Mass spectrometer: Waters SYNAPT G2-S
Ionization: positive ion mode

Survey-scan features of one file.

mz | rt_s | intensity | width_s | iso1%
188.0936 | 7 | 4.9e2 | 8 | -
273.1678 | 7 | 4.5e2 | 8 | -
719.5163 | 8 | 6.6e2 | 7 | -
236.0509 | 9 | 6.6e2 | 9 | -
287.0968 | 9 | 6.6e2 | 9 | -
213.0198 | 14 | 6.3e2 | 9 | -
196.1558 | 15 | 6.0e2 | 10 | -
226.8722 | 19 | 1.2e4 | 6 | 23
225.8655 | 19 | 1.1e4 | 9 | -
108.9617 | 19 | 4.3e3 | 5 | -
138.9642 | 19 | 2.5e3 | 14 | -
84.9380 | 19 | 2.4e3 | 5 | -
115.9633 | 19 | 2.0e3 | 7 | -
300.8733 | 19 | 1.9e3 | 5 | -
135.8704 | 19 | 1.8e3 | 5 | -
113.9640 | 20 | 2.1e4 | 10 | -
137.9644 | 20 | 1.4e4 | 8 | -
254.8682 | 20 | 1.2e4 | 7 | 25
441.8010 | 20 | 1.1e4 | 6 | 40
307.0961 | 20 | 9.2e3 | 7 | -
180.8681 | 20 | 7.6e3 | 7 | 21
72.9373 | 20 | 7.5e3 | 11 | -
246.8624 | 20 | 6.6e3 | 6 | -
399.1223 | 20 | 6.3e3 | 8 | -
398.8426 | 20 | 6.1e3 | 6 | 40
230.8898 | 20 | 5.5e3 | 9 | -
482.8280 | 20 | 5.3e3 | 6 | -
272.8787 | 20 | 5.2e3 | 7 | -
245.8651 | 20 | 4.9e3 | 6 | -
109.9694 | 20 | 4.9e3 | 8 | -
267.8992 | 20 | 4.9e3 | 6 | -
96.9380 | 20 | 4.5e3 | 8 | -
383.1276 | 20 | 4.1e3 | 8 | -
122.9644 | 20 | 3.9e3 | 9 | -
112.9672 | 20 | 3.9e3 | 9 | -
221.8945 | 20 | 3.8e3 | 6 | -
426.8377 | 20 | 3.7e3 | 6 | -
427.1172 | 20 | 3.6e3 | 8 | -
385.8119 | 20 | 3.6e3 | 6 | -
125.9644 | 20 | 3.4e3 | 6 | -
